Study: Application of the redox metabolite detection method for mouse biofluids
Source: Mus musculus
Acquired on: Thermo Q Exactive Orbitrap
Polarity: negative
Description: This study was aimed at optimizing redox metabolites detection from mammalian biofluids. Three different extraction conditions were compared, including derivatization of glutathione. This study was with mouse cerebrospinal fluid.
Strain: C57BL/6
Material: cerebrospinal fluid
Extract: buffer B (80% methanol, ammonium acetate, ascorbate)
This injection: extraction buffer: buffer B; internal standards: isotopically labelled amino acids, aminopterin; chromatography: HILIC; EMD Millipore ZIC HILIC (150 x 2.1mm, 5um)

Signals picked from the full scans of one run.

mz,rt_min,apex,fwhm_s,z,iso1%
137.987,11.27,2.8e4,39,-,-
199.969,11.27,2.8e4,22,-,-
233.924,11.27,2.5e4,32,-,-
173.082,11.31,2.7e4,61,-,-
280.905,11.31,2.5e4,29,-,-
112.040,11.31,2.4e4,20,-,-
425.081,11.33,2.2e4,12,-,-
96.977,11.35,8.6e4,13,-,-
241.035,11.35,6.5e4,28,-,-
326.188,11.35,4.6e4,22,-,-
235.954,11.35,3.3e4,7,-,-
292.892,11.35,3.0e4,37,-,-
298.943,11.35,2.5e4,6,-,-
201.113,11.35,2.2e4,28,-,-
279.053,11.37,4.4e4,4,-,-
262.908,11.38,5.0e4,33,-,-
134.047,11.38,3.8e4,15,-,-
286.912,11.38,2.6e4,10,-,-
192.920,11.38,2.4e4,15,-,-
80.965,11.42,1.3e5,195,-,-
140.978,11.42,8.3e4,42,-,-
224.916,11.42,3.5e4,26,-,-
244.906,11.42,2.9e4,24,-,-
210.932,11.42,2.2e4,26,-,-
228.932,11.46,1.3e5,31,-,-
173.958,11.46,1.1e5,37,1,13
122.968,11.46,9.9e4,28,-,-
246.930,11.46,6.6e4,31,-,-
145.014,11.46,5.6e4,46,-,-
259.013,11.46,4.4e4,21,-,-
328.880,11.46,3.9e4,25,-,-
155.947,11.46,3.2e4,31,-,-
309.174,11.46,3.0e4,24,-,-
294.904,11.46,2.9e4,36,-,-
93.019,11.46,2.9e4,15,-,-
336.899,11.46,2.4e4,35,-,-
320.896,11.46,2.2e4,24,-,-
134.865,11.49,3.5e4,37,-,-
124.040,11.49,3.3e4,149,-,-
294.135,11.49,3.1e4,9,-,-
126.020,11.49,2.7e4,44,-,-
118.952,11.49,2.2e4,44,-,-
128.035,11.53,1.7e5,20,-,-
298.914,11.53,2.7e4,31,-,-
143.035,11.53,2.6e4,39,-,-
88.040,11.53,2.4e4,94,-,-
256.891,11.53,2.4e4,20,-,-
329.016,11.53,2.3e4,13,-,-
310.878,11.53,2.2e4,20,-,-
92.026,11.53,2.2e4,33,-,-
134.973,11.53,2.1e4,42,-,-
334.897,11.57,2.4e4,32,-,-
211.134,11.57,2.3e4,18,-,-
86.025,11.57,2.3e4,35,-,-
158.010,11.60,7.5e4,20,-,-
183.987,11.60,4.1e4,13,-,-
188.020,11.60,3.7e4,28,-,-
176.028,11.60,2.3e4,42,-,-
203.056,11.60,2.2e4,26,-,-
90.971,11.64,2.0e5,79,-,-
209.976,11.64,2.0e5,18,-,-
216.934,11.64,8.2e4,18,-,-
256.927,11.64,5.2e4,10,-,-
128.968,11.64,4.8e4,15,-,-
170.010,11.64,4.0e4,22,-,-
274.925,11.64,3.0e4,11,-,-
349.917,11.64,2.4e4,9,-,-
212.969,11.64,2.3e4,15,-,-
169.123,11.64,2.3e4,92,-,-
322.899,11.64,2.2e4,12,-,-
422.847,11.64,2.2e4,4,-,-
112.999,11.64,2.2e4,166,-,-
155.072,11.64,2.1e4,24,-,-
250.910,11.66,3.9e4,15,-,-
110.970,11.68,9.8e4,15,-,-
200.965,11.68,9.0e4,13,-,-
150.963,11.68,8.5e4,18,-,-
144.946,11.68,4.0e4,13,-,-
211.972,11.68,3.9e4,15,-,-
234.932,11.68,3.8e4,15,-,-
169.087,11.68,3.7e4,118,-,-
290.954,11.68,3.5e4,11,-,-
184.938,11.68,3.5e4,18,-,-
192.962,11.68,3.4e4,13,-,-
271.939,11.68,3.3e4,13,-,-
132.995,11.68,2.8e4,13,-,-
244.929,11.68,2.1e4,8,-,-
269.943,11.70,6.5e4,14,-,-
365.931,11.70,5.0e4,14,-,-
254.982,11.70,2.6e4,18,-,-
366.928,11.71,2.2e5,14,1,16
348.917,11.71,1.2e5,11,-,-
198.954,11.71,1.0e5,226,-,-
290.947,11.71,9.3e4,14,-,-
138.988,11.71,5.8e4,18,-,-
155.994,11.71,4.0e4,33,-,-
262.953,11.71,3.9e4,13,-,-
340.931,11.71,3.0e4,11,-,-
347.921,11.71,3.0e4,12,-,-
197.958,11.71,2.8e4,13,-,-
168.961,11.71,2.8e4,13,-,-
252.902,11.71,2.7e4,10,-,-
444.905,11.71,2.4e4,14,-,-
125.900,11.71,2.2e4,15,-,-
289.949,11.73,1.3e5,15,-,-
336.058,11.73,7.3e4,25,-,-
220.936,11.75,2.7e4,27,-,-
213.016,11.75,2.1e4,15,-,-
84.009,11.78,8.5e4,283,-,-
611.148,11.78,3.4e4,10,-,-
308.574,11.78,2.5e4,11,-,-
139.970,11.78,2.2e4,11,-,-
639.137,11.80,3.1e4,13,-,-
617.155,11.82,2.1e5,12,1,22
116.983,11.82,3.4e4,18,-,-
238.879,11.82,2.2e4,12,-,-
204.015,11.82,2.2e4,11,-,-
158.935,11.86,1.6e5,22,-,-
308.073,11.86,9.9e4,14,-,-
98.956,11.86,7.9e4,15,-,-
186.005,11.86,6.2e4,7,-,-
127.004,11.86,5.8e4,33,-,-
215.020,11.86,4.1e4,18,-,-
239.004,11.86,3.3e4,3,-,-
426.938,11.86,3.2e4,10,-,-
254.856,11.86,3.2e4,12,-,-
149.097,11.86,2.6e4,68,-,-
316.981,11.86,2.6e4,9,-,-
199.000,11.86,2.3e4,11,-,-
661.119,11.86,2.2e4,11,-,-
274.057,11.86,2.2e4,10,-,-
157.051,11.86,2.2e4,24,-,-
279.053,11.88,2.0e5,3,-,-
306.986,11.88,8.9e4,8,1,16
238.892,11.89,9.5e4,12,-,-
200.986,11.89,8.8e4,22,-,-
260.873,11.89,8.4e4,14,-,-
194.928,11.89,7.4e4,11,-,-
336.859,11.89,7.2e4,8,-,-
174.938,11.89,6.6e4,11,-,-
152.918,11.89,6.4e4,20,-,-
192.910,11.89,6.3e4,20,-,-
136.940,11.89,6.1e4,18,-,-
313.004,11.89,5.6e4,27,-,-
174.041,11.89,5.6e4,15,-,-
176.933,11.89,4.7e4,22,-,-
252.915,11.89,4.6e4,7,-,-
361.042,11.89,4.2e4,25,-,-
218.944,11.89,4.0e4,13,-,-
358.841,11.89,3.6e4,11,-,-
209.030,11.89,3.6e4,28,-,-
236.912,11.89,3.3e4,21,-,-
134.916,11.89,3.0e4,18,-,-
218.905,11.89,2.8e4,13,-,-
300.866,11.89,2.7e4,10,-,-
232.875,11.89,2.6e4,11,-,-
196.011,11.89,2.6e4,57,-,-
380.823,11.89,2.5e4,8,-,-
390.982,11.89,2.4e4,10,-,-
114.936,11.89,2.4e4,66,-,-
372.971,11.91,4.8e4,8,-,-
294.994,11.91,2.5e4,8,-,-
111.009,11.93,1.7e5,77,-,-
224.906,11.93,1.2e5,19,-,-
85.030,11.93,1.0e5,22,-,-
259.013,11.93,5.2e4,13,-,-
264.899,11.93,4.5e4,18,-,-
258.882,11.93,3.8e4,21,-,-
189.041,11.93,2.9e4,11,-,-
174.909,11.93,2.5e4,20,-,-
242.904,11.95,3.2e4,16,-,-
208.935,11.97,4.7e4,53,-,-
166.054,12.00,8.5e4,129,-,-
241.035,12.00,3.3e4,18,-,-
134.865,12.00,3.2e4,48,-,-
133.066,12.00,2.3e4,20,-,-
282.897,12.00,2.2e4,8,-,-
145.014,12.04,5.0e4,92,-,-
126.020,12.04,2.2e4,20,-,-
298.047,12.08,3.5e4,4,-,-
199.098,12.08,2.4e4,42,-,-
93.019,12.11,2.9e4,9,-,-
279.053,12.13,8.2e4,8,-,-
198.005,12.15,1.1e5,140,-,-
140.978,12.15,1.0e5,31,-,-
196.011,12.15,2.5e4,18,-,-
357.066,12.19,4.0e4,13,-,-
147.030,12.22,1.4e5,64,-,-
173.958,12.22,8.4e4,85,-,-
137.036,12.22,4.7e4,61,-,-
258.921,12.26,6.1e4,213,-,-
432.126,12.26,5.8e4,12,-,-
226.036,12.30,3.3e4,22,-,-
125.900,12.30,2.9e4,9,-,-
215.559,12.30,2.1e4,11,-,-
276.932,12.33,3.3e4,97,-,-
136.974,12.33,2.8e4,101,-,-
170.010,12.33,2.4e4,15,-,-
93.019,12.33,2.3e4,11,-,-
124.991,12.37,3.2e4,9,-,-
